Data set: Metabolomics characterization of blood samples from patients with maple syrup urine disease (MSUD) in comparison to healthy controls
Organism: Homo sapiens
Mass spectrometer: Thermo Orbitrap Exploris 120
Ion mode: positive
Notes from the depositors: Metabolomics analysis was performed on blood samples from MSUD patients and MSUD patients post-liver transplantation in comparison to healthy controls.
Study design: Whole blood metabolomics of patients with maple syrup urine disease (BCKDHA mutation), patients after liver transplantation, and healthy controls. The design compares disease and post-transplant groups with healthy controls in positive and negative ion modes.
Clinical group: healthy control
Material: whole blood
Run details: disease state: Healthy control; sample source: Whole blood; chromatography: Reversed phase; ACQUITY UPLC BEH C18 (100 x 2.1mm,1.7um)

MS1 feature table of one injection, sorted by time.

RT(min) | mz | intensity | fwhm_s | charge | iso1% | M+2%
3.61 | 94.065 | 1.7e5 | 1 | - | - | -
3.61 | 426.218 | 1.3e5 | 9 | - | - | -
3.61 | 261.131 | 1.2e5 | 3 | - | - | -
3.61 | 167.093 | 1.7e5 | 1 | - | - | -
3.61 | 241.204 | 1.4e5 | 1 | - | - | -
3.61 | 771.574 | 1.3e5 | 3 | - | - | -
3.62 | 718.540 | 1.0e6 | 1 | 1 | 45 | -
3.62 | 166.097 | 5.1e5 | 2 | - | - | -
3.62 | 744.591 | 2.7e5 | 2 | - | - | -
3.62 | 736.513 | 2.5e5 | 1 | - | - | -
3.62 | 136.062 | 2.5e5 | 2 | - | - | -
3.62 | 802.596 | 1.5e6 | 1 | 1 | 46 | 16
3.62 | 816.575 | 1.5e6 | 1 | 1 | 39 | -
3.62 | 118.086 | 1.4e6 | 2 | - | - | -
3.62 | 729.591 | 1.4e6 | 1 | 1 | 36 | -
3.62 | 800.581 | 1.4e6 | 1 | 1 | 46 | -
3.62 | 742.539 | 1.4e6 | 1 | 1 | 52 | -
3.62 | 816.539 | 1.3e6 | 1 | 1 | 47 | -
3.62 | 811.669 | 1.3e6 | 1 | 1 | 45 | -
3.62 | 740.523 | 1.3e6 | 1 | 1 | 50 | -
3.62 | 788.543 | 1.2e6 | 1 | 1 | 40 | -
3.62 | 716.523 | 1.2e6 | 1 | 1 | 35 | -
3.62 | 856.568 | 1.2e6 | 1 | - | - | -
3.62 | 818.591 | 1.2e6 | 1 | 1 | 45 | 12
3.62 | 768.555 | 1.1e6 | 1 | 1 | 53 | -
3.62 | 510.356 | 1.1e6 | 1 | 1 | 25 | -
3.62 | 774.529 | 1.1e6 | 1 | 1 | 48 | -
3.62 | 798.564 | 1.1e6 | 1 | 1 | 53 | -
3.62 | 814.560 | 1.0e6 | 1 | 1 | 47 | -
3.62 | 84.286 | 1.0e6 | 1 | - | - | -
3.62 | 508.376 | 9.7e5 | 1 | - | - | -
3.62 | 504.307 | 9.6e5 | 1 | - | - | -
3.62 | 788.506 | 9.6e5 | 1 | 1 | 46 | -
3.62 | 752.560 | 9.4e5 | 1 | 1 | 45 | -
3.62 | 800.544 | 9.3e5 | 1 | 1 | 49 | -
3.62 | 834.549 | 9.1e5 | 1 | 1 | 46 | 39
3.62 | 744.555 | 8.9e5 | 1 | 1 | 49 | -
3.62 | 814.524 | 8.8e5 | 1 | 1 | 50 | -
3.62 | 861.670 | 8.8e5 | 1 | 1 | 49 | -
3.62 | 750.545 | 8.6e5 | 1 | 1 | 57 | -
3.62 | 734.570 | 8.5e5 | 2 | 1 | 43 | -
3.62 | 766.540 | 8.5e5 | 1 | 1 | 44 | -
3.62 | 724.528 | 8.5e5 | 1 | - | - | -
3.62 | 828.535 | 8.3e5 | 1 | 1 | 39 | -
3.62 | 723.542 | 8.2e5 | 1 | 1 | 32 | -
3.62 | 772.512 | 7.9e5 | 1 | - | - | -
3.62 | 829.680 | 7.9e5 | 1 | 1 | 56 | -
3.62 | 848.564 | 7.7e5 | 1 | 1 | 57 | -
3.62 | 792.539 | 7.7e5 | 1 | 1 | 53 | 49
3.62 | 734.535 | 7.5e5 | 1 | - | - | -
3.62 | 464.314 | 7.4e5 | 1 | - | - | -
3.62 | 854.553 | 7.4e5 | 1 | 1 | 45 | -
3.62 | 818.555 | 7.4e5 | 1 | 1 | 45 | -
3.62 | 78.175 | 7.2e5 | 1 | - | - | -
3.62 | 697.526 | 7.1e5 | 1 | 1 | 38 | -
3.62 | 731.608 | 7.0e5 | 1 | 1 | 55 | -
3.62 | 838.558 | 6.7e5 | 2 | 1 | 52 | -
3.62 | 832.534 | 6.7e5 | 1 | - | - | -
3.62 | 764.523 | 6.7e5 | 1 | 1 | 47 | -
3.62 | 756.519 | 6.7e5 | 1 | - | - | -
3.62 | 827.664 | 6.7e5 | 1 | 1 | 50 | -
3.62 | 798.528 | 6.5e5 | 1 | - | - | -
3.62 | 730.539 | 6.3e5 | 1 | 1 | 32 | -
3.62 | 806.518 | 6.3e5 | 1 | - | - | -
3.62 | 84.510 | 6.3e5 | 2 | - | - | -
3.62 | 870.548 | 6.3e5 | 1 | 1 | 40 | -
3.62 | 89.842 | 6.3e5 | 1 | - | - | -
3.62 | 748.511 | 6.2e5 | 1 | - | - | -
3.62 | 843.659 | 6.1e5 | 1 | 1 | 58 | -
3.62 | 732.519 | 5.9e5 | 1 | 1 | 50 | -
3.62 | 488.311 | 5.7e5 | 1 | - | - | -
3.62 | 850.580 | 5.6e5 | 1 | 1 | 65 | -
3.62 | 872.564 | 5.6e5 | 1 | - | - | -
3.62 | 813.685 | 5.5e5 | 2 | 1 | 58 | -
3.62 | 864.559 | 5.4e5 | 1 | 1 | 62 | -
3.62 | 802.560 | 5.2e5 | 1 | - | - | -
3.62 | 478.311 | 5.0e5 | 1 | - | - | -
3.62 | 886.543 | 5.0e5 | 1 | - | - | -
3.62 | 768.590 | 4.8e5 | 2 | - | - | -
3.62 | 785.654 | 4.7e5 | 1 | - | - | -
3.62 | 608.393 | 4.7e5 | 2 | - | - | -
3.62 | 84.398 | 4.6e5 | 1 | - | - | -
3.62 | 874.581 | 4.6e5 | 1 | - | - | -
3.62 | 746.571 | 4.4e5 | 1 | 1 | 38 | -
3.62 | 738.506 | 4.4e5 | 1 | - | - | -
3.62 | 468.345 | 4.4e5 | 1 | - | - | -
3.62 | 580.361 | 4.2e5 | 1 | - | - | -
3.62 | 592.398 | 4.2e5 | 2 | - | - | -
3.62 | 614.341 | 3.9e5 | 1 | - | - | -
3.62 | 757.622 | 3.9e5 | 1 | - | - | -
3.62 | 772.584 | 3.9e5 | 2 | - | - | -
3.62 | 860.603 | 3.8e5 | 1 | 1 | 54 | -
3.62 | 812.507 | 3.7e5 | 1 | - | - | -
3.62 | 622.445 | 3.6e5 | 1 | - | - | -
3.62 | 844.570 | 3.6e5 | 1 | 1 | 63 | -
3.62 | 86.953 | 3.6e5 | 2 | - | - | -
3.62 | 673.528 | 3.4e5 | 1 | - | - | -
3.62 | 622.409 | 3.3e5 | 1 | - | - | -
3.62 | 706.539 | 3.1e5 | 1 | - | - | -
3.62 | 87.841 | 3.1e5 | 1 | - | - | -
3.62 | 87.401 | 3.1e5 | 1 | - | - | -
3.62 | 564.366 | 3.0e5 | 1 | - | - | -
3.62 | 78.287 | 2.9e5 | 1 | - | - | -
3.62 | 647.513 | 2.9e5 | 1 | - | - | -
3.62 | 84.621 | 2.7e5 | 1 | - | - | -
3.62 | 826.596 | 2.7e5 | 1 | - | - | -
3.62 | 804.575 | 2.7e5 | 1 | - | - | -
3.62 | 742.574 | 2.7e5 | 2 | - | - | -
3.62 | 468.308 | 2.6e5 | 1 | - | - | -
3.62 | 794.495 | 2.6e5 | 1 | - | - | -
3.62 | 826.558 | 2.4e5 | 2 | - | - | -
3.62 | 745.590 | 2.4e5 | 1 | - | - | -
3.62 | 717.555 | 2.3e5 | 1 | - | - | -
3.62 | 532.339 | 2.3e5 | 1 | - | - | -
3.62 | 452.277 | 2.3e5 | 1 | - | - | -
3.62 | 184.073 | 2.3e5 | 2 | - | - | -
3.62 | 664.456 | 2.3e5 | 1 | - | - | -
3.62 | 796.622 | 2.2e5 | 1 | - | - | -
3.62 | 880.569 | 2.2e5 | 1 | - | - | -
3.62 | 711.542 | 2.2e5 | 2 | - | - | -
3.62 | 714.507 | 2.1e5 | 1 | - | - | -
3.62 | 882.585 | 2.1e5 | 1 | - | - | -
3.62 | 842.646 | 2.1e5 | 1 | - | - | -
3.62 | 778.537 | 2.0e5 | 4 | - | - | -
3.62 | 809.651 | 2.0e5 | 2 | - | - | -
3.62 | 694.466 | 2.0e5 | 1 | - | - | -
3.62 | 833.651 | 1.7e5 | 1 | - | - | -
3.63 | 836.601 | 1.3e6 | 1 | 1 | 58 | -
3.63 | 772.549 | 1.2e6 | 1 | 1 | 48 | -
3.63 | 530.324 | 1.2e6 | 1 | 1 | 40 | -
3.63 | 440.314 | 1.2e6 | 1 | 1 | 23 | -
3.63 | 796.547 | 1.0e6 | 1 | 1 | 40 | -
3.63 | 544.338 | 1.0e6 | 1 | 1 | 31 | -
3.63 | 732.555 | 9.9e5 | 1 | 1 | 36 | -
3.63 | 858.584 | 9.8e5 | 1 | 1 | 59 | -
3.63 | 343.286 | 7.4e5 | 3 | 2 | 22 | -
3.63 | 478.293 | 6.8e5 | 1 | - | - | -
3.63 | 650.440 | 6.7e5 | 1 | - | - | -
3.63 | 840.574 | 6.2e5 | 2 | 1 | 65 | -
3.63 | 846.549 | 5.7e5 | 1 | 1 | 59 | 71
3.63 | 678.471 | 5.1e5 | 1 | 1 | 26 | -
3.63 | 652.382 | 5.1e5 | 1 | - | - | -
3.63 | 504.343 | 4.7e5 | 1 | - | - | -
3.63 | 822.563 | 4.3e5 | 2 | 1 | 42 | 92
3.63 | 852.536 | 4.0e5 | 1 | 1 | 50 | -
3.63 | 810.526 | 3.8e5 | 1 | - | - | -
3.63 | 794.607 | 3.7e5 | 1 | - | - | -
3.63 | 842.591 | 3.3e5 | 1 | - | - | -
3.63 | 140.068 | 3.0e5 | 2 | - | - | -
3.63 | 824.580 | 3.0e5 | 2 | 1 | 41 | -
3.63 | 860.528 | 2.8e5 | 1 | - | - | -
3.63 | 883.652 | 2.8e5 | 1 | - | - | -
3.63 | 844.533 | 2.7e5 | 1 | - | - | -
3.63 | 342.278 | 2.7e5 | 2 | - | - | -
3.63 | 594.377 | 2.5e5 | 1 | - | - | -
3.63 | 751.573 | 2.2e5 | 1 | - | - | -
3.63 | 828.575 | 2.2e5 | 1 | - | - | -
3.63 | 868.532 | 2.1e5 | 1 | - | - | -
3.63 | 766.573 | 2.1e5 | 1 | - | - | -
3.63 | 862.544 | 2.1e5 | 2 | - | - | -
3.63 | 841.644 | 2.1e5 | 1 | - | - | -
3.63 | 552.304 | 1.9e5 | 2 | - | - | -
3.63 | 754.539 | 1.8e5 | 1 | - | - | -
3.63 | 86.729 | 1.6e5 | 1 | - | - | -
3.63 | 352.291 | 1.5e5 | 2 | - | - | -
3.63 | 100.112 | 1.3e6 | 1 | - | - | -
3.63 | 624.351 | 6.9e5 | 1 | - | - | -
3.63 | 84.081 | 5.6e5 | 2 | - | - | -
3.63 | 380.256 | 4.3e5 | 2 | - | - | -
3.63 | 382.272 | 3.6e5 | 2 | - | - | -
3.63 | 541.328 | 3.6e5 | 1 | - | - | -
3.63 | 534.296 | 2.7e5 | 1 | - | - | -
3.63 | 329.270 | 2.1e5 | 2 | - | - | -
3.63 | 560.318 | 1.9e5 | 1 | - | - | -
3.64 | 548.318 | 1.2e6 | 2 | 2 | 54 | -
3.64 | 562.333 | 7.9e5 | 2 | 2 | 59 | -
3.64 | 200.972 | 3.8e5 | 3 | - | - | -
3.64 | 224.988 | 2.1e5 | 4 | - | - | -
3.65 | 308.091 | 9.0e5 | 4 | - | - | -
3.65 | 97.515 | 8.8e5 | 3 | - | - | -
3.65 | 83.536 | 7.8e5 | 2 | - | - | -
3.65 | 114.559 | 6.6e5 | 2 | - | - | -
3.65 | 118.528 | 4.7e5 | 4 | - | - | -
3.65 | 112.517 | 4.3e5 | 3 | - | - | -
3.65 | 297.147 | 3.6e5 | 1 | - | - | -
3.65 | 400.764 | 3.5e5 | 2 | - | - | -
3.65 | 289.889 | 3.2e5 | 1 | - | - | -
3.65 | 312.134 | 3.1e5 | 2 | - | - | -
3.65 | 334.912 | 3.0e5 | 2 | - | - | -
3.65 | 330.916 | 3.0e5 | 1 | - | - | -
3.65 | 406.748 | 2.9e5 | 1 | - | - | -
3.65 | 311.134 | 2.1e5 | 1 | - | - | -
3.65 | 282.634 | 1.9e5 | 2 | - | - | -
3.65 | 310.162 | 1.5e5 | 2 | - | - | -
3.65 | 143.959 | 1.3e6 | 2 | - | - | -
3.65 | 100.014 | 1.2e6 | 1 | - | - | -
3.65 | 123.040 | 8.9e5 | 2 | - | - | -
3.65 | 159.969 | 8.5e5 | 2 | - | - | -
3.65 | 188.979 | 7.7e5 | 2 | - | - | -
3.65 | 226.012 | 7.6e5 | 2 | - | - | -
3.65 | 167.986 | 7.5e5 | 2 | - | - | -
3.65 | 205.017 | 7.2e5 | 2 | - | - | -
3.65 | 110.521 | 7.0e5 | 2 | - | - | -
3.65 | 271.916 | 6.3e5 | 2 | - | - | -
3.65 | 94.547 | 6.0e5 | 1 | - | - | -
3.65 | 161.970 | 5.8e5 | 2 | - | - | -
3.65 | 119.528 | 5.4e5 | 2 | - | - | -
3.65 | 180.990 | 4.8e5 | 2 | - | - | -
3.65 | 78.999 | 4.5e5 | 1 | - | - | -
3.65 | 398.762 | 4.4e5 | 2 | 2 | 67 | -
3.65 | 113.519 | 4.3e5 | 2 | - | - | -
3.65 | 90.008 | 3.9e5 | 2 | - | - | -
3.65 | 152.995 | 3.9e5 | 2 | - | - | -
3.65 | 145.954 | 3.8e5 | 2 | - | - | -
3.65 | 185.997 | 3.6e5 | 2 | - | - | -
3.65 | 228.008 | 3.6e5 | 2 | - | - | -
3.65 | 659.671 | 3.5e5 | 3 | - | - | -
3.65 | 163.991 | 3.3e5 | 2 | - | - | -
3.65 | 83.039 | 3.1e5 | 2 | - | - | -
3.65 | 332.916 | 2.9e5 | 2 | - | - | -
3.65 | 133.975 | 2.9e5 | 3 | - | - | -
3.65 | 303.147 | 2.9e5 | 2 | - | - | -
3.65 | 432.748 | 2.8e5 | 1 | - | - | -
3.65 | 68.993 | 2.7e5 | 3 | - | - | -
3.65 | 211.011 | 2.6e5 | 2 | - | - | -
3.65 | 128.019 | 2.5e5 | 1 | - | - | -
3.65 | 138.995 | 2.5e5 | 3 | - | - | -
3.65 | 314.943 | 2.4e5 | 1 | - | - | -
3.65 | 904.774 | 1.9e5 | 1 | - | - | -
3.65 | 267.137 | 1.9e5 | 2 | - | - | -
3.65 | 163.965 | 1.7e5 | 1 | - | - | -
3.65 | 119.014 | 1.4e6 | 4 | - | - | -
3.65 | 184.002 | 1.3e6 | 2 | - | - | -
3.65 | 132.035 | 1.3e6 | 2 | - | - | -
3.65 | 158.986 | 1.1e6 | 2 | - | - | -
3.65 | 110.542 | 9.2e5 | 3 | - | - | -
3.65 | 130.533 | 9.1e5 | 3 | - | - | -
3.65 | 104.031 | 8.6e5 | 2 | - | - | -
3.65 | 101.509 | 8.4e5 | 2 | - | - | -
3.65 | 123.049 | 7.7e5 | 2 | - | - | -
3.65 | 857.270 | 7.1e5 | 2 | - | - | -
3.65 | 659.826 | 6.2e5 | 2 | - | - | -
3.65 | 83.038 | 5.7e5 | 2 | - | - | -
3.65 | 108.518 | 5.7e5 | 2 | - | - | -
3.65 | 79.018 | 5.5e5 | 2 | - | - | -
3.65 | 133.530 | 5.4e5 | 2 | - | - | -
3.65 | 110.519 | 5.0e5 | 2 | - | - | -
3.65 | 142.991 | 5.0e5 | 2 | - | - | -
3.65 | 120.026 | 4.9e5 | 2 | - | - | -
3.65 | 88.509 | 4.8e5 | 2 | - | - | -
3.65 | 102.533 | 4.6e5 | 3 | - | - | -
3.65 | 273.917 | 4.6e5 | 2 | - | - | -
3.65 | 101.012 | 4.5e5 | 2 | - | - | -
3.65 | 131.974 | 4.3e5 | 7 | - | - | -
3.65 | 143.981 | 4.2e5 | 2 | - | - | -
3.65 | 181.014 | 4.0e5 | 2 | - | - | -
3.65 | 92.503 | 4.0e5 | 2 | - | - | -
3.65 | 77.999 | 2.7e5 | 2 | - | - | -
3.65 | 92.522 | 2.6e5 | 3 | - | - | -
3.65 | 208.039 | 2.4e5 | 2 | - | - | -
3.65 | 296.146 | 2.4e5 | 2 | - | - | -
3.65 | 312.943 | 2.3e5 | 1 | - | - | -
3.65 | 101.010 | 2.3e5 | 2 | - | - | -
3.65 | 259.631 | 2.3e5 | 2 | - | - | -
3.65 | 857.070 | 2.3e5 | 2 | - | - | -
3.65 | 288.160 | 2.2e5 | 1 | - | - | -
3.65 | 553.310 | 2.1e5 | 4 | 2 | 61 | -
3.65 | 187.981 | 2.0e5 | 1 | - | - | -
3.65 | 171.006 | 2.0e5 | 2 | - | - | -
3.65 | 120.526 | 1.9e5 | 3 | - | - | -
3.65 | 132.032 | 1.9e5 | 2 | - | - | -
3.66 | 130.522 | 1.4e6 | 3 | - | - | -
3.66 | 70.013 | 1.1e6 | 2 | - | - | -
3.66 | 91.028 | 1.0e6 | 2 | - | - | -
3.66 | 181.988 | 1.0e6 | 2 | - | - | -
3.66 | 89.008 | 9.8e5 | 3 | - | - | -
3.66 | 117.960 | 6.3e5 | 3 | - | - | -
3.66 | 952.745 | 5.9e5 | 2 | - | - | -
3.66 | 112.967 | 4.5e5 | 3 | - | - | -
3.66 | 82.022 | 4.5e5 | 2 | - | - | -
3.66 | 153.993 | 4.1e5 | 3 | - | - | -
3.66 | 140.962 | 3.5e5 | 3 | - | - | -
3.66 | 103.032 | 3.5e5 | 2 | - | - | -
3.66 | 423.762 | 3.3e5 | 2 | - | - | -
3.66 | 779.245 | 3.3e5 | 2 | - | - | -
3.66 | 184.485 | 2.5e5 | 3 | - | - | -
3.66 | 267.647 | 2.5e5 | 2 | - | - | -
3.66 | 131.055 | 2.3e5 | 3 | - | - | -
3.66 | 119.514 | 2.3e5 | 3 | - | - | -
3.66 | 255.944 | 2.1e5 | 2 | - | - | -
3.66 | 412.778 | 2.0e5 | 1 | - | - | -
3.66 | 485.229 | 1.9e5 | 4 | - | - | -
3.66 | 172.977 | 1.9e5 | 5 | - | - | -
3.66 | 370.355 | 1.6e5 | 4 | - | - | -
3.66 | 160.984 | 1.5e5 | 2 | - | - | -
3.66 | 195.993 | 1.1e6 | 4 | - | - | -
3.66 | 139.018 | 5.7e5 | 3 | - | - | -
3.66 | 952.857 | 5.6e5 | 2 | - | - | -
3.66 | 857.671 | 5.2e5 | 2 | - | - | -
3.66 | 857.873 | 3.6e5 | 2 | - | - | -
3.66 | 904.851 | 3.4e5 | 1 | - | - | -
3.66 | 178.991 | 3.2e5 | 6 | - | - | -
3.66 | 284.911 | 3.0e5 | 4 | - | - | -
3.66 | 904.926 | 2.3e5 | 2 | - | - | -
3.66 | 121.023 | 2.2e5 | 2 | - | - | -
3.66 | 177.087 | 2.1e5 | 3 | - | - | -
3.66 | 905.006 | 2.0e5 | 2 | - | - | -
3.66 | 547.292 | 1.3e5 | 4 | - | - | -
3.67 | 779.975 | 3.7e5 | 3 | - | - | -
3.67 | 266.938 | 2.3e5 | 5 | - | - | -
3.67 | 115.016 | 2.1e5 | 2 | - | - | -
3.67 | 93.504 | 1.9e5 | 3 | - | - | -
3.67 | 131.022 | 1.7e5 | 3 | - | - | -
3.67 | 103.051 | 1.7e5 | 9 | - | - | -
3.68 | 282.910 | 3.5e5 | 4 | - | - | -
3.68 | 190.979 | 2.5e5 | 4 | - | - | -
3.68 | 171.985 | 1.5e5 | 2 | - | - | -
3.68 | 288.004 | 1.4e5 | 3 | - | - | -
3.68 | 149.988 | 3.1e5 | 6 | - | - | -
3.68 | 108.023 | 2.6e5 | 5 | - | - | -
3.68 | 181.996 | 1.7e5 | 3 | - | - | -
3.68 | 166.991 | 1.7e5 | 4 | - | - | -
3.68 | 104.507 | 1.6e5 | 3 | - | - | -
3.68 | 840.435 | 1.5e5 | 2 | - | - | -
3.68 | 182.962 | 1.1e5 | 4 | - | - | -
3.69 | 167.999 | 1.2e6 | 6 | - | - | -
3.69 | 126.972 | 8.1e5 | 6 | - | - | -
3.69 | 173.030 | 2.5e5 | 16 | - | - | -
3.69 | 116.524 | 8.0e5 | 6 | - | - | -
3.69 | 168.999 | 1.5e5 | 4 | - | - | -
3.69 | 349.054 | 1.4e5 | 11 | - | - | -
3.69 | 714.476 | 3.9e5 | 2 | - | - | -
3.69 | 307.083 | 2.8e5 | 6 | - | - | -
3.69 | 904.697 | 1.6e5 | 2 | - | - | -
3.70 | 105.016 | 2.5e5 | 5 | - | - | -
3.70 | 840.577 | 1.2e5 | 4 | - | - | -
3.71 | 125.530 | 3.0e5 | 5 | - | - | -
3.71 | 905.083 | 1.5e5 | 3 | - | - | -
3.71 | 102.509 | 1.3e5 | 3 | - | - | -
3.71 | 953.189 | 1.3e5 | 4 | - | - | -
3.72 | 138.480 | 2.2e5 | 8 | - | - | -
3.72 | 857.972 | 1.4e5 | 10 | - | - | -
3.73 | 905.238 | 1.4e5 | 2 | - | - | -
3.73 | 132.004 | 1.1e5 | 12 | - | - | -
3.73 | 881.168 | 1.3e5 | 1 | - | - | -
3.74 | 858.071 | 1.5e5 | 2 | - | - | -
3.74 | 90.009 | 1.4e5 | 3 | - | - | -
3.74 | 175.012 | 2.9e5 | 15 | - | - | -
3.74 | 932.883 | 1.4e5 | 2 | - | - | -
3.75 | 840.219 | 1.7e5 | 4 | - | - | -
3.76 | 349.018 | 1.7e5 | 25 | - | - | -
3.76 | 905.006 | 1.4e5 | 3 | - | - | -
3.76 | 932.999 | 1.8e5 | 4 | - | - | -
3.76 | 780.157 | 1.7e5 | 4 | - | - | -
3.76 | 933.060 | 1.4e5 | 8 | - | - | -
3.76 | 779.154 | 1.4e5 | 5 | - | - | -
3.76 | 840.505 | 1.0e5 | 5 | - | - | -
3.77 | 659.748 | 4.7e5 | 11 | - | - | -
3.77 | 660.134 | 1.6e5 | 10 | - | - | -
3.77 | 779.246 | 3.0e5 | 8 | - | - | -
3.77 | 381.986 | 1.2e5 | 4 | - | - | -
3.78 | 172.956 | 2.2e5 | 5 | - | - | -
3.78 | 857.170 | 3.9e5 | 11 | - | - | -
3.78 | 342.015 | 2.1e5 | 12 | - | - | -
3.78 | 302.020 | 1.7e5 | 20 | - | - | -
3.78 | 158.003 | 6.8e5 | 19 | - | - | -
3.79 | 714.810 | 8.0e5 | 13 | - | - | -
3.79 | 779.792 | 7.9e5 | 2 | - | - | -
3.79 | 201.976 | 1.4e5 | 3 | - | - | -
3.79 | 199.029 | 1.4e5 | 12 | - | - | -
3.80 | 714.560 | 7.6e5 | 10 | - | - | -
3.80 | 99.014 | 2.6e5 | 5 | - | - | -
3.80 | 933.237 | 1.5e5 | 6 | - | - | -
3.80 | 779.701 | 9.5e5 | 12 | - | - | -
3.80 | 714.727 | 9.4e5 | 12 | - | - | -
3.80 | 714.643 | 8.7e5 | 11 | - | - | -
3.80 | 857.471 | 8.4e5 | 12 | - | - | -
3.80 | 857.571 | 7.1e5 | 11 | - | - | -
3.80 | 715.144 | 1.9e5 | 7 | - | - | -
3.80 | 769.334 | 1.3e5 | 6 | - | - | -
3.81 | 659.979 | 3.2e5 | 8 | - | - | -
3.81 | 344.014 | 2.7e5 | 21 | - | - | -
3.81 | 881.278 | 1.4e5 | 2 | - | - | -
3.82 | 779.610 | 1.2e6 | 12 | - | - | -
3.82 | 659.825 | 4.7e5 | 9 | - | - | -
3.82 | 347.013 | 4.2e5 | 23 | 1 | 20 | -
3.82 | 659.902 | 3.8e5 | 6 | - | - | -
3.82 | 145.035 | 1.8e5 | 39 | - | - | -
3.82 | 952.188 | 1.3e5 | 5 | - | - | -
3.82 | 660.056 | 2.8e5 | 4 | - | - | -
3.82 | 881.055 | 1.5e5 | 3 | - | - | -
3.82 | 659.517 | 1.3e5 | 5 | - | - | -
3.82 | 715.228 | 1.2e5 | 5 | - | - | -
3.83 | 714.894 | 6.1e5 | 12 | - | - | -
3.83 | 779.884 | 4.4e5 | 12 | - | - | -
3.83 | 185.983 | 2.8e5 | 16 | - | - | -
3.83 | 157.989 | 4.7e5 | 14 | - | - | -
3.83 | 780.066 | 1.8e5 | 4 | - | - | -
3.83 | 855.769 | 1.2e5 | 1 | - | - | -
3.83 | 612.767 | 1.1e5 | 8 | - | - | -
